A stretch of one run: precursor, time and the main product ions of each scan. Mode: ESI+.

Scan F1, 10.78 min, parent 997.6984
strong (>30%): 997.7025
medium (5-30%): 814.6306 101.0834 222.0295 339.2833 993.5391

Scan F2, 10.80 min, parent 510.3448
strong (>30%): 510.3432
medium (5-30%): 508.5804 471.1017 172.1153 444.2274 493.2953
weak (<5%): 177.0372 247.1463 359.2564 507.8286 285.1738 473.1103 136.9238 470.3679 210.9683 426.8241 452.1981 487.3775

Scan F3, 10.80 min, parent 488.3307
strong (>30%): 488.3318
medium (5-30%): 477.3705 485.3705
weak (<5%): 400.8275 467.3649 377.8865 451.3418

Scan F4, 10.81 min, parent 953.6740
strong (>30%): 953.6754
medium (5-30%): 404.3523 712.6388 413.2645 553.2481

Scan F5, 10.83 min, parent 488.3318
strong (>30%): 488.3335
medium (5-30%): 390.0960 240.9205 426.8292 485.3890 376.8907 469.3749 280.9068
weak (<5%): 191.0228 341.2329 482.3651 486.3574 330.8916 340.3123 451.3412 412.8448 447.3286 481.2619

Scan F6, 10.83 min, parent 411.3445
strong (>30%): 411.3456
medium (5-30%): 409.3306 142.0086 390.2780 162.1142

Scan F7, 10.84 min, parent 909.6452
strong (>30%): 909.6458
medium (5-30%): 250.9533 906.6281 907.6666

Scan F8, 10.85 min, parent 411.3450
strong (>30%): 411.3463
medium (5-30%): 409.3284 162.1117
weak (<5%): 246.9922 282.8768 182.0226 134.1045 143.9800 341.2296 154.9436 222.9056 344.8145 161.1279 124.9939 163.1482 362.8565 295.1910 324.2150

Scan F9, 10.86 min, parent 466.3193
strong (>30%): 466.3186
medium (5-30%): 463.3211 123.1235 463.8177
weak (<5%): 327.9289

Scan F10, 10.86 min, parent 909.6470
strong (>30%): 909.6503
weak (<5%): 828.6482 634.0606 907.5873 907.5385

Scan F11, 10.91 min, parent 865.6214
strong (>30%): 865.6227
medium (5-30%): 209.1221
weak (<5%): 793.6577 508.3142 862.5471

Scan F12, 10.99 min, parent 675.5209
strong (>30%): 538.5193 536.5020 675.5211
medium (5-30%): 184.0735 326.3072 539.5217 537.5121 308.2958 520.5059 284.2943 634.4946 254.2894 253.2202 309.2968 521.5189
weak (<5%): 245.1338 327.3127 673.3536

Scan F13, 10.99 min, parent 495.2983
strong (>30%): 495.2997
medium (5-30%): 453.3658 382.8224 480.8349
weak (<5%): 451.3372 428.8589 226.9463

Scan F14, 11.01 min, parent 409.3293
strong (>30%): 409.3287
medium (5-30%): 301.1434
weak (<5%): 370.2640 369.2774 399.7786 406.8180 272.3108 136.9363 407.3261 395.3669 406.3256

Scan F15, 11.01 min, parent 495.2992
strong (>30%): 495.2991
weak (<5%): 472.3782 226.9488 467.8723 402.8557 452.3582

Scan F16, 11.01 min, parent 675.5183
strong (>30%): 675.5177 538.5173
medium (5-30%): 184.0734 536.5023 539.5223 266.2831 326.3084 308.2979 520.5098
weak (<5%): 338.3421 537.5052 185.0757 313.2720 284.2939 321.2325 636.4925 254.2171 519.5020

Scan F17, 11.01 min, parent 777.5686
strong (>30%): 777.5692
medium (5-30%): 184.0719 414.2618
weak (<5%): 437.3193 634.5142 774.6102 495.3003

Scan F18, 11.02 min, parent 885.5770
strong (>30%): 495.3018 496.3012 413.2646
medium (5-30%): 497.3047 473.1053 885.5878 414.2711 415.2640 467.2444 883.6938 301.1432
weak (<5%): 172.1122 184.1294 288.0443 459.3106 475.0937 494.5743

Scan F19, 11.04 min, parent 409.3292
strong (>30%): 409.3304
medium (5-30%): 301.1443 303.2588

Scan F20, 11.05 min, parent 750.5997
strong (>30%): 413.2659
medium (5-30%): 414.2687 301.1419 409.3261 360.3235 410.3323 415.2708
weak (<5%): 184.0726

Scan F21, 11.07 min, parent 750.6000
strong (>30%): 413.2660
medium (5-30%): 414.2685 301.1423 409.3287 360.3200 184.0741 361.3287

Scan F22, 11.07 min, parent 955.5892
strong (>30%): 955.5857
medium (5-30%): 952.7267 286.9885 953.7404 951.6835 619.5274 479.3186 360.3156 887.6289 677.4142 620.5497 562.5190

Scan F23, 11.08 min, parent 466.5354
strong (>30%): 466.5353
medium (5-30%): 214.2537 422.3032 394.2860 387.3824 374.2710 242.2855 441.3279
weak (<5%): 413.3144 395.2856 423.3504 422.2756 423.3075 172.1167 412.3347 265.9646

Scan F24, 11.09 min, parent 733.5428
strong (>30%): 733.5438
medium (5-30%): 184.0759 577.5125
weak (<5%): 377.2691 731.5049 653.6083 731.5583 580.5439 578.5195 591.5533 729.5195 730.5881

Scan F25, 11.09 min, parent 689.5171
strong (>30%): 689.5182
medium (5-30%): 550.5187 184.0739 551.5027 686.4307 306.2796
weak (<5%): 687.4481 516.0828 264.2680 551.5546 685.5645 278.2866 687.3014 532.5042 282.2830

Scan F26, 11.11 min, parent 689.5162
strong (>30%): 689.5150
medium (5-30%): 550.5163 184.0716 306.2809 264.2711
weak (<5%): 547.5115 299.2488 551.5283 552.5181 525.4998 686.4202 673.5280 505.1770 125.0085 416.8638 687.5182 307.2792 364.2636

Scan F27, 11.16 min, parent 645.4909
strong (>30%): 645.4914
weak (<5%): 508.4993 172.1173 643.4578 299.2545 473.0875 507.4178 507.4520 641.5236 554.5169 582.2142 643.9484 548.6116 643.6386 264.2740 529.8361 460.8083 149.1377

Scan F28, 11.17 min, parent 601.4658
strong (>30%): 601.4626
medium (5-30%): 599.4734 562.5708 598.4337
weak (<5%): 280.2926 581.5719

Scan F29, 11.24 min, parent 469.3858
strong (>30%): 469.3865 466.5352
medium (5-30%): 467.5376 172.1160 116.0534
weak (<5%): 242.2787 117.0509 214.2537 260.0247 466.4019 467.4763 447.2502 275.0436 335.1995 242.9714 149.0977

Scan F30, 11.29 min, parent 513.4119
strong (>30%): 513.4121
weak (<5%): 172.1165 473.1097 511.5626 382.8246 471.1016 472.0883 334.8755 322.8666 497.2605 510.8444 204.0923 489.3904 116.0541 511.3584 461.3961

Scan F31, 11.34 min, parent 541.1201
strong (>30%): 541.1203
medium (5-30%): 299.2602 539.4252 538.5158 538.3667
weak (<5%): 301.0610 539.3840 282.0543 116.0543

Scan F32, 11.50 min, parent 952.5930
strong (>30%): 884.6058 885.6116
medium (5-30%): 952.5929 657.5081 949.7300 886.6077 884.7438 950.5955 321.2426 906.5958 226.9491 727.5214 887.6077 881.5240 907.5936 950.7138 309.0534 643.5076

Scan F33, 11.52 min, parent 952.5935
strong (>30%): 884.6133 885.6147 952.5876 657.5051 906.5859
medium (5-30%): 949.7067 887.6072 886.6212 321.2289 726.5348 884.7649 653.4844 950.7173 527.3211 659.5013 907.6046 769.0222 904.7521

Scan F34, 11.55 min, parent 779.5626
strong (>30%): 779.5627
medium (5-30%): 497.3117 498.3117 313.2772 523.3215 184.0738 777.5561 708.5414 709.5454 777.2361 203.0492 617.5062
weak (<5%): 362.2679 775.5944 775.8867 125.0064 575.5125 305.3306

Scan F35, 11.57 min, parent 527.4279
strong (>30%): 527.4272
medium (5-30%): 524.5192 525.5176
weak (<5%): 525.5913 298.8189 524.6083 158.9107 525.3475 461.8071 484.3339

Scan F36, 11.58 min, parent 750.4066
strong (>30%): 709.3776 710.3851
medium (5-30%): 711.3828 712.3817 713.3809 746.5872 184.0726 747.5989 198.9759 167.9771 525.3331 470.2672 497.3137 748.5494 200.1248 241.0783
weak (<5%): 466.5431 747.5533

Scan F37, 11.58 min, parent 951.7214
strong (>30%): 657.5071 951.7312 658.5071 949.7191 884.6187 779.5638
medium (5-30%): 885.5997 321.2366 887.5854 907.6316 949.5731 337.2747 335.2362 466.5297 141.1378 598.5328 286.9772 726.5235

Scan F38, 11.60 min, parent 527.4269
strong (>30%): 527.4272
weak (<5%): 524.6067 524.5195 525.5214 273.1778 382.3701 525.5917 215.1190

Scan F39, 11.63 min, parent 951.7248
strong (>30%): 657.5067 658.5060
medium (5-30%): 321.2391 951.7291 949.7094 659.5089 263.2342 322.2410 779.5506 655.4976 599.5131 671.4724
weak (<5%): 333.2023 841.6533 617.5217 948.6462 331.1740 948.7066

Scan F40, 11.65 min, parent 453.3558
strong (>30%): 453.3529
medium (5-30%): 312.3663
weak (<5%): 184.2096 451.3476 310.3447 413.2703 394.3295 250.2597 314.3682 393.3419

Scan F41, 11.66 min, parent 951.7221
strong (>30%): 657.5049 658.5137
medium (5-30%): 321.2401 951.7211 949.7126 659.5038 572.7294 337.2693 655.4860 457.9759 781.5488 654.4619 940.9320 642.5192 881.5398 599.5076 322.2454 779.5701

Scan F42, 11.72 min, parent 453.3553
strong (>30%): 453.3563
medium (5-30%): 393.3334
weak (<5%): 394.3321 413.2649 321.2311 393.2588 310.3376 395.3354 382.7158 393.2273 394.2432 390.8434 313.3688 353.3015

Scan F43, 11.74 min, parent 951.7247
strong (>30%): 657.5090 951.7265
medium (5-30%): 321.2401 658.5054 949.6909 656.5109 497.3010 781.5715 779.5638 655.4829 949.9818 669.4852 263.2578 685.2244 179.1178 663.9497 338.2755 599.4885

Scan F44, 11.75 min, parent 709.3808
strong (>30%): 572.4967 164.0077 320.2894 550.5208 590.5127 184.0777 404.2633 576.5333
medium (5-30%): 551.5164 706.4343 566.5209 424.1806 565.5333 670.4670 573.4948 571.4972 706.5593 168.9786

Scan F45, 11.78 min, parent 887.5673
strong (>30%): 887.5695
medium (5-30%): 779.5721 885.6763 885.7205 885.5685 780.5631 885.4684 497.3046 466.5285 782.4647 884.9203 589.8987 884.6011 885.6306 661.5942 753.5490
weak (<5%): 333.2128 473.1053

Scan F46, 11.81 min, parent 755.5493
strong (>30%): 711.3773 712.3909 753.5499
medium (5-30%): 710.3943 713.3908 339.2811 498.3029 313.2727 184.0742 469.2817 709.3846 497.3055 243.0831 697.3512 710.5294 710.9376 752.5518 753.4020

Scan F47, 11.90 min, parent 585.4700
strong (>30%): 585.4719
weak (<5%): 421.1710 272.1180 422.8965 583.2027 520.3177 423.8333 520.7806 422.8253 373.1642 386.1650 582.3932

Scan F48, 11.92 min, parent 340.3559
strong (>30%): 340.3561
medium (5-30%): 169.0353 198.1882 296.3244 338.3415

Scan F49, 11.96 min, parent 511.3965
strong (>30%): 511.3967
medium (5-30%): 451.3751 509.5819 452.3806
weak (<5%): 508.5690 471.1104 473.1039 453.3961 393.3371 172.1147 451.4828 228.2268 268.2990 509.3138

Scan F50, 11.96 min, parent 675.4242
strong (>30%): 675.4231
medium (5-30%): 673.4991 535.5405 340.3750 672.6529 672.4932 540.4456 609.4988
weak (<5%): 539.4385 184.0806 325.2704 335.2086 419.1720

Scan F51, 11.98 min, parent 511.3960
strong (>30%): 511.3974
medium (5-30%): 451.3760 452.3795
weak (<5%): 393.3347 453.3873 508.5851 172.1145

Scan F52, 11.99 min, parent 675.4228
strong (>30%): 675.4235
medium (5-30%): 673.5052
weak (<5%): 419.1841 335.2222 184.0721 541.3494 413.2300 339.2910 672.5009 545.8339 207.1968 204.7878 523.5871 263.1296 375.2391 313.2755 321.2336 542.3536

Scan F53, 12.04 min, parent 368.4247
strong (>30%): 368.4250
medium (5-30%): 282.3092 366.3852 162.0909 349.3453 366.3588
weak (<5%): 326.3380

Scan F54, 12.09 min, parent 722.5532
strong (>30%): 722.5513
medium (5-30%): 685.4329 184.0742
weak (<5%): 720.5510 720.4775 577.5146 578.5170 185.0777 719.5660 441.3102 542.4946

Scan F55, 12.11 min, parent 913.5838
strong (>30%): 913.5872 779.5618
medium (5-30%): 631.3308 909.7203 911.7247 466.5355 781.5759 910.7076 780.5500 780.6235 347.0855 911.6223 252.1612 722.5439 909.5720 497.3122 782.5574 685.3814

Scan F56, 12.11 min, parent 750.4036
strong (>30%): 709.3784 711.3804 710.3809
medium (5-30%): 712.3843 713.3803 747.5259 747.4674 195.1207 481.3896 468.4176 750.4031 748.5253 709.4909
weak (<5%): 184.0734 466.5540 693.3599 696.3439

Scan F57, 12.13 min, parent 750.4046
strong (>30%): 709.3766 710.3801 711.3753
medium (5-30%): 712.3772 713.3959 695.3435 653.3254 184.0749 748.5960 198.9711 693.3391
weak (<5%): 654.3132 694.3424 747.5312 748.5341 113.0612 205.1949 747.4930

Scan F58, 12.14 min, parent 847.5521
strong (>30%): 779.5637 780.5707 497.3073
medium (5-30%): 523.3233 801.5294 844.6178 781.5583 845.0464 299.0671 524.3226 301.1953 601.5230 525.3357 689.8278 812.3383 563.3062 830.2679 148.9350

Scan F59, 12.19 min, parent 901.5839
strong (>30%): 901.5880
medium (5-30%): 226.9550 897.7435
weak (<5%): 762.5031 158.9652 725.5781 899.6956 483.2023 898.6891 455.3072 765.4610 889.3318 458.5294 778.7094 198.9719 324.8820 739.5200 899.8252

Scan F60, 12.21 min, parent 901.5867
strong (>30%): 901.5842
medium (5-30%): 899.6966 565.4497 698.4945
weak (<5%): 779.5591 186.1263 697.4747 891.3543 866.7734 899.8356 889.0995 466.5276 737.5476 833.5425 899.2554 899.5300 226.9544 585.2931

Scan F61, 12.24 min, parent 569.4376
strong (>30%): 569.4380
medium (5-30%): 509.4189 510.4231 451.3781
weak (<5%): 322.8661 226.9536 452.3775 240.9195 362.8702 323.8658 511.4226 468.3948 467.3649 340.2876 158.9666

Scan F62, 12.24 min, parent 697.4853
strong (>30%): 697.4851
medium (5-30%): 441.2413 497.3020 553.5375 552.5373 184.0727 264.2686 694.5590 554.5325 470.2688 145.0546 313.2750 314.2795 308.3006 299.2607 565.4541 239.2406 469.2815

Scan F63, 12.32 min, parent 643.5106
strong (>30%): 643.5119
medium (5-30%): 312.2462 308.2622 399.2809 624.4995 381.2749 294.2419 623.4926 322.8619 123.1227 577.4846 640.4579 341.2989 266.2525 330.2549

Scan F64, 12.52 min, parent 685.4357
strong (>30%): 685.4348
weak (<5%): 683.5215 548.4706 413.2475 615.4960 312.2529 682.5116 617.5139 547.4720 617.5532 683.4302 655.4734 95.0847 184.0743 522.5225 671.9254 137.1259 299.2514

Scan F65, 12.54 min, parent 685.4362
strong (>30%): 685.4366
medium (5-30%): 683.5188
weak (<5%): 547.4733 615.4949 184.0708 619.5108 548.4753 413.2445 447.9017 164.0069 120.9679 657.4716 522.4606 543.4568 617.5086 424.9049 655.4476 129.0787

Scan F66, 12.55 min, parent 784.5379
strong (>30%): 122.0960
medium (5-30%): 184.0711 650.4410 782.4866 688.7777 780.5737 784.5318 563.3859 279.9005 719.4244 124.0877 107.0705 123.0973 723.5236 647.5210 603.5413

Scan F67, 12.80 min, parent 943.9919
strong (>30%): 943.9832
medium (5-30%): 120.0780 681.9113 562.2634 698.6936 201.0644 62.0201 700.3351 304.1152 807.6121 131.1202 129.1008 195.0720 298.1472 329.1844 854.5944

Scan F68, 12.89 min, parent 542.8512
strong (>30%): 498.4903 507.4976 507.9962 498.9968 480.4804
medium (5-30%): 428.8504 489.4887 464.8709 480.9824 489.9939 392.8282 516.4947 510.0023 499.4910 168.9810 150.9644 508.4988 374.8189

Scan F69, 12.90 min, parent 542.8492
strong (>30%): 498.4928 507.4964
medium (5-30%): 480.4853 498.9898 428.8565 446.8585 464.8725 392.8289 509.9988 517.0006 429.8621 451.4930 410.8504 430.8539 516.5103 480.9818 454.9360 489.4883

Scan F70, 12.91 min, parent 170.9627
strong (>30%): 130.0078
medium (5-30%): 133.9823 134.9409 129.8301 152.0799 116.9307 154.9693 148.0130 152.9550

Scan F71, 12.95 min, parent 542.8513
strong (>30%): 498.4933 507.4981 480.4850 498.9931 508.0009
medium (5-30%): 489.4872 464.8752 428.8557 451.4909 446.8642 433.9482 368.8825 95.0102 420.8163 480.9878 314.8520 519.0065 482.8770

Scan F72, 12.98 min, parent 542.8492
strong (>30%): 498.4926 507.4985
medium (5-30%): 498.9937 464.8700 480.4849 510.0026 507.9933 499.4954 489.4838 446.8653 428.8526 516.4976 368.8884 508.5092 430.8461 451.4959 150.9710 482.8800

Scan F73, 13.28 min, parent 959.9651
strong (>30%): 959.9644
weak (<5%): 830.4860 843.6447 868.7709 747.7183 825.9761 352.8592 896.5807 940.9612 376.4639 957.9744 922.0292

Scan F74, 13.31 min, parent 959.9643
strong (>30%): 959.9635
weak (<5%): 958.0066 765.3472

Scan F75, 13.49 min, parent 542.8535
strong (>30%): 498.4911 507.4952 464.8734 428.8473
medium (5-30%): 480.4828 508.0043 446.8653 410.8419 518.9962 506.7952 429.8415 448.8565 498.9904 499.4884 489.4830 385.1190 374.8220 412.8411

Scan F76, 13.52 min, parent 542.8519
strong (>30%): 498.4915 507.4992 392.8309
medium (5-30%): 410.8452 464.8733 507.9947 350.8726 429.8485 489.9921 428.8546 498.9844 368.8853 489.4875 374.8256 446.8606 314.8506 433.9449 150.9650

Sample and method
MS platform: maXis
Sample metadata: clinical group: chronic periodontitis; time: day 14 (visit 2); method: C18 reversed-phase UPLC, maXis Q-TOF, positive ESI
Project: Periodontitis
Tags: periodontitis
MassIVE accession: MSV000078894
